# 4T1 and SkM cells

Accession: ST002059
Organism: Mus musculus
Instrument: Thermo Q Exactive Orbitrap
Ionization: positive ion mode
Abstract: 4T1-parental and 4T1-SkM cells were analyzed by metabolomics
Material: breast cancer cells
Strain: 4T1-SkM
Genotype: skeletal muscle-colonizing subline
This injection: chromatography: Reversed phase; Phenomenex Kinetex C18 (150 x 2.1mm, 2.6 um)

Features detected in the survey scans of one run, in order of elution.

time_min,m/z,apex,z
1.81,260.021,3.6e5,-
1.81,325.610,3.6e5,-
1.81,329.105,3.1e5,-
1.81,152.028,3.0e5,-
1.81,202.144,2.9e5,-
1.81,246.170,2.9e5,-
1.81,627.257,2.8e5,-
1.81,203.107,2.8e5,-
1.81,197.052,2.7e5,-
1.81,87.044,2.4e5,-
1.81,99.044,2.4e5,-
1.81,653.210,2.3e5,-
1.81,240.180,2.3e5,-
1.81,118.065,2.3e5,-
1.81,217.566,2.2e5,-
1.81,260.072,2.1e5,-
1.81,169.051,2.1e5,-
1.81,230.591,1.9e5,-
1.81,120.026,1.5e5,-
1.81,440.076,1.4e5,-
1.81,305.044,1.4e5,-
1.81,221.061,1.3e5,-
1.81,442.100,1.2e5,-
1.81,689.187,1.1e5,-
1.81,645.268,1.1e5,-
1.81,80.049,9.9e4,-
1.81,133.101,9.7e4,-
1.81,347.127,8.6e4,-
1.81,212.074,8.4e4,-
1.81,199.001,7.0e4,-
1.81,266.014,6.2e4,-
1.81,191.561,6.0e4,-
1.81,200.548,6.0e4,-
1.81,73.027,4.8e4,-
1.82,383.101,3.0e5,1
1.82,303.048,2.9e5,-
1.82,102.066,2.6e5,-
1.82,401.073,2.5e5,-
1.82,109.101,2.4e5,-
1.82,198.570,2.0e5,-
1.82,331.205,1.6e5,-
1.82,274.273,1.4e5,-
1.82,389.264,1.3e5,-
1.82,240.575,1.2e5,-
1.82,173.117,1.2e5,-
1.82,153.026,1.1e5,-
1.82,127.112,1.1e5,-
1.82,228.158,1.1e5,-
1.82,399.073,1.0e5,-
1.82,389.118,9.3e4,-
1.82,370.203,8.2e4,-
1.82,671.213,7.7e4,-
1.82,379.089,7.3e4,-
1.82,121.023,7.3e4,-
1.82,213.142,6.9e4,-
1.82,160.097,6.8e4,-
1.82,122.096,6.7e4,-
1.82,113.107,6.1e4,-
1.82,224.988,5.7e4,-
1.82,217.191,3.7e5,-
1.82,331.222,2.7e5,-
1.82,194.115,2.6e5,-
1.82,155.107,1.9e5,-
1.82,144.982,1.4e5,-
1.82,375.248,1.4e5,-
1.82,182.190,1.3e5,-
1.82,117.066,1.2e5,-
1.82,169.122,7.6e4,-
1.82,230.248,7.0e4,-
1.82,137.096,6.0e4,-
1.82,403.069,5.7e4,-
1.82,252.173,5.2e4,-
1.82,133.993,4.9e4,-
1.83,162.983,7.3e4,-
1.83,143.154,4.4e4,-
1.83,287.232,3.1e5,-
1.83,296.243,1.9e5,-
1.83,589.301,1.3e5,-
1.83,366.285,8.1e4,-
1.83,156.175,7.2e4,-
1.83,143.011,5.1e4,-
1.83,143.959,4.6e4,-
1.83,127.075,4.1e4,-
1.83,142.987,3.6e4,-
1.84,306.263,4.5e5,1
1.84,88.076,2.7e5,-
1.84,133.033,2.1e5,-
1.84,634.359,2.0e5,-
1.84,287.196,1.9e5,-
1.84,116.107,1.4e5,-
1.84,209.013,1.3e5,-
1.84,353.241,8.8e4,-
1.84,232.190,8.2e4,-
1.84,350.289,7.5e4,-
1.84,113.518,7.3e4,-
1.84,182.018,6.5e4,-
1.84,69.994,6.5e4,-
1.84,91.008,6.4e4,-
1.84,185.007,5.8e4,-
1.84,115.076,5.1e4,-
1.84,165.983,5.0e4,-
1.84,83.080,4.8e4,-
1.84,142.984,4.4e4,-
1.84,137.038,4.3e4,-
1.84,168.999,4.3e4,-
1.84,162.574,4.2e4,-
1.84,164.067,4.2e4,-
1.84,82.022,4.1e4,-
1.84,334.222,4.1e4,-
1.84,100.957,4.0e4,-
1.84,77.043,3.9e4,-
1.84,255.231,3.8e4,-
1.84,94.065,3.7e4,-
1.84,120.044,3.7e4,-
1.84,183.010,3.9e5,-
1.84,215.983,2.9e5,-
1.84,133.530,2.8e5,-
1.84,110.522,2.6e5,-
1.84,200.070,1.8e5,-
1.84,226.146,1.5e5,-
1.84,229.143,1.1e5,-
1.84,260.185,1.1e5,-
1.84,85.067,1.1e5,-
1.84,184.099,1.1e5,-
1.84,124.544,9.9e4,-
1.84,135.117,7.7e4,-
1.84,225.138,7.6e4,-
1.84,271.151,7.5e4,-
1.84,158.190,7.5e4,-
1.84,100.112,7.4e4,-
1.84,134.530,7.3e4,-
1.84,146.980,7.2e4,-
1.84,219.976,7.2e4,-
1.84,313.164,6.5e4,-
1.84,184.485,6.3e4,-
1.84,100.011,6.0e4,-
1.84,214.253,5.8e4,-
1.84,121.101,5.2e4,-
1.84,172.153,5.2e4,-
1.84,83.123,4.7e4,-
1.84,409.258,4.7e4,-
1.84,236.957,4.7e4,-
1.84,166.098,4.5e4,-
1.84,292.211,4.4e4,-
1.84,171.006,4.2e4,-
1.84,214.012,4.0e4,-
1.84,134.032,3.6e4,-
1.84,136.112,3.5e4,-
1.84,98.060,3.2e4,-
1.84,91.028,3.0e4,-
1.85,207.017,3.1e5,-
1.85,367.220,1.9e5,-
1.85,102.128,1.6e5,-
1.85,496.339,1.4e5,-
1.85,195.020,1.0e5,-
1.85,172.956,8.5e4,-
1.85,294.191,8.5e4,-
1.85,568.339,8.1e4,-
1.85,244.227,7.1e4,-
1.85,140.986,6.1e4,-
1.85,176.952,5.9e4,-
1.85,123.046,5.7e4,-
1.85,153.127,5.2e4,-
1.85,193.504,5.1e4,-
1.85,155.994,4.9e4,-
1.85,192.022,4.7e4,-
1.85,115.123,4.0e4,-
1.85,212.986,3.7e4,-
1.85,271.201,3.6e4,-
1.85,290.232,3.6e4,-
1.85,199.133,3.5e4,-
1.85,95.085,3.5e4,-
1.85,138.055,3.2e4,-
1.85,154.142,3.0e4,-
1.85,180.990,2.9e4,-
1.85,434.322,2.3e5,-
1.85,390.296,2.3e5,-
1.85,89.507,2.2e5,-
1.85,411.246,1.8e5,-
1.85,362.217,1.5e5,-
1.85,433.291,1.1e5,-
1.85,118.028,7.3e4,-
1.85,213.983,7.2e4,-
1.85,300.180,7.1e4,-
1.85,267.535,6.8e4,-
1.85,139.075,6.8e4,-
1.85,339.141,6.7e4,-
1.85,185.983,5.0e4,-
1.85,334.186,5.0e4,-
1.85,166.086,4.6e4,-
1.85,325.937,4.2e4,-
1.85,79.018,3.5e4,-
1.85,131.022,3.3e4,-
1.87,132.032,8.7e4,-
1.87,157.086,7.1e4,-
1.87,165.091,3.6e4,-
1.87,468.308,1.5e5,1
1.87,302.196,1.4e5,-
1.87,186.149,1.3e5,-
1.87,128.107,1.2e5,-
1.87,274.164,7.9e4,-
1.87,167.107,7.6e4,-
1.87,211.132,5.8e4,-
1.88,494.323,3.1e5,1
1.88,301.212,2.8e5,-
1.88,81.045,2.1e5,-
1.88,346.270,1.4e5,-
1.88,133.033,1.4e5,-
1.88,274.201,1.4e5,-
1.88,335.221,8.7e4,-
1.88,316.212,5.1e4,-
1.88,85.061,5.0e4,-
1.88,150.112,4.4e4,-
1.88,397.324,3.4e4,-
1.88,145.170,3.3e4,-
1.88,138.541,3.1e4,-
1.88,118.032,3.1e4,-
1.88,225.148,2.8e4,-
1.88,239.164,2.6e4,-
1.88,158.081,2.4e4,-
1.88,101.071,4.4e5,-
1.88,331.209,1.9e5,-
1.88,286.201,1.5e5,-
1.88,309.227,1.4e5,-
1.88,85.067,1.1e5,-
1.88,104.107,1.0e5,-
1.88,90.977,8.5e4,-
1.88,111.092,8.1e4,-
1.88,354.285,8.0e4,-
1.88,284.910,7.1e4,-
1.88,258.170,7.0e4,-
1.88,354.932,6.9e4,-
1.88,80.948,6.9e4,-
1.88,328.321,6.8e4,-
1.88,406.352,6.7e4,-
1.88,326.253,6.6e4,-
1.88,208.191,6.0e4,-
1.88,266.938,5.9e4,-
1.88,83.038,5.6e4,-
1.88,83.082,5.3e4,-
1.88,195.138,5.3e4,-
1.88,272.258,5.1e4,-
1.88,332.206,5.0e4,-
1.88,330.227,5.0e4,-
1.88,89.068,4.8e4,-
1.88,223.169,4.7e4,-
1.88,89.060,4.6e4,-
1.88,254.247,4.3e4,-
1.88,167.154,4.2e4,-
1.88,406.279,4.1e4,-
1.88,276.217,3.8e4,-
1.88,302.232,3.6e4,-
1.88,139.123,3.6e4,-
1.88,217.106,3.5e4,-
1.88,346.258,3.5e4,-
1.88,83.043,3.4e4,-
1.88,170.117,3.0e4,-
1.88,88.039,2.6e4,-
1.89,275.232,3.3e5,-
1.89,252.157,3.3e5,-
1.89,185.114,2.6e5,-
1.89,404.311,2.2e5,-
1.89,280.211,1.7e5,-
1.89,381.235,1.5e5,-
1.89,257.135,1.3e5,-
1.89,290.196,1.1e5,-
1.89,235.154,8.8e4,-
1.89,166.159,7.6e4,-
1.89,374.362,5.9e4,-
1.89,209.153,5.8e4,-
1.89,177.127,5.5e4,-
1.89,497.342,4.2e4,-
1.89,123.117,3.9e4,-
1.89,202.144,3.6e4,-
1.89,262.165,3.5e4,-
1.89,143.082,3.3e4,-
1.89,81.070,3.3e4,-
1.89,349.258,3.2e4,-
1.89,448.338,3.3e5,-
1.89,425.262,2.4e5,-
1.89,391.247,2.1e5,1
1.89,155.107,1.3e5,-
1.89,444.295,1.1e5,-
1.89,447.305,6.2e4,-
1.89,449.250,6.1e4,-
1.89,390.285,5.0e4,-
1.89,374.290,4.1e4,-
1.89,155.143,3.9e4,-
1.89,300.633,3.3e4,-
1.89,197.154,3.0e4,-
1.89,376.233,2.9e4,-
1.89,297.242,2.7e4,-
1.89,216.141,2.5e4,-
1.89,269.211,2.5e4,-
1.90,329.243,2.1e5,-
1.90,373.269,1.6e5,-
1.90,110.522,1.5e5,-
1.90,409.258,1.4e5,-
1.90,387.248,1.0e5,-
1.90,252.217,9.7e4,-
1.90,207.159,9.4e4,-
1.90,186.222,8.4e4,-
1.90,272.185,7.4e4,-
1.90,242.175,7.2e4,-
1.90,482.360,6.8e4,-
1.90,227.127,5.0e4,-
1.90,374.301,4.7e4,-
1.90,343.266,4.7e4,-
1.90,282.910,3.2e4,-
1.90,480.308,3.2e4,-
1.90,82.997,3.1e4,-
1.90,251.163,2.7e4,-
1.90,149.060,3.7e5,-
1.90,233.078,3.2e5,-
1.90,140.011,2.8e5,-
1.90,95.060,1.8e5,-
1.90,330.336,1.7e5,1
1.90,288.180,7.7e4,-
1.90,395.252,5.5e4,-
1.90,110.023,5.2e4,-
1.90,211.169,5.0e4,-
1.90,187.134,4.2e4,-
1.90,171.138,4.0e4,-
1.90,106.086,3.8e4,-
1.90,392.300,3.2e4,-
1.90,99.080,3.0e4,-
1.90,287.313,2.9e4,-
1.91,232.190,4.4e5,-
1.91,318.300,3.5e5,1
1.91,522.355,1.5e5,1
1.91,211.096,1.3e5,-
1.91,155.047,1.0e5,-
1.91,98.079,8.1e4,-
1.91,130.123,7.7e4,-
1.91,129.127,5.9e4,-
1.91,284.185,5.1e4,-
1.91,132.056,4.3e4,-
1.91,304.299,3.5e4,-
1.91,242.284,3.4e4,-
1.91,388.269,3.3e4,-
1.91,151.096,2.7e4,-
1.91,105.070,2.5e4,-
1.91,166.098,2.3e4,-
1.92,360.285,4.1e5,-
1.92,276.217,3.1e5,-
1.92,298.199,8.2e4,-
1.92,162.907,5.4e4,-
1.92,83.040,4.1e4,-
1.92,117.138,3.2e4,-
1.92,342.227,2.9e4,-
1.92,83.023,2.7e4,-
1.92,216.196,2.1e5,-
1.92,245.222,1.7e5,-
1.92,222.146,1.1e5,-
1.92,286.310,1.0e5,-
1.92,450.269,8.0e4,-
1.92,320.243,7.9e4,-
1.92,815.694,3.1e4,-
1.92,133.063,3.0e4,-
1.92,165.127,2.8e4,-
1.92,73.065,2.6e4,-
1.93,152.016,1.4e5,-
1.93,318.227,9.3e4,-
1.93,83.039,4.8e4,-
1.93,415.232,4.7e4,-
1.93,214.122,4.7e4,-
1.93,348.274,3.1e4,-
1.93,377.229,3.0e4,-
1.93,199.133,2.9e4,-
1.93,186.131,4.4e5,-
1.93,346.331,4.4e5,1
1.93,258.279,4.0e5,1
1.93,198.185,2.9e5,-
1.93,350.290,2.8e5,1
1.93,180.174,1.7e5,-
1.93,245.175,1.1e5,-
1.93,85.067,1.1e5,-
1.93,390.248,7.6e4,-
1.93,163.148,6.7e4,-
1.93,179.064,5.6e4,-
1.93,394.316,5.5e4,-
1.93,181.159,5.4e4,-
1.93,362.217,5.3e4,-
1.93,227.164,5.3e4,-
1.93,498.282,5.2e4,-
1.93,83.085,3.9e4,-
1.93,106.053,2.9e4,-
1.93,300.216,2.6e4,-
1.93,434.383,1.9e4,-
1.94,299.200,2.1e5,-
1.94,370.258,1.8e5,-
1.94,390.357,9.2e4,1
1.94,300.289,8.2e4,-
1.94,288.216,4.4e4,-
1.94,508.375,4.1e4,-
1.94,265.216,3.1e4,-
1.94,83.035,2.8e4,-
1.94,327.271,2.7e4,-
1.94,357.245,2.1e4,-
1.94,328.246,2.0e4,-
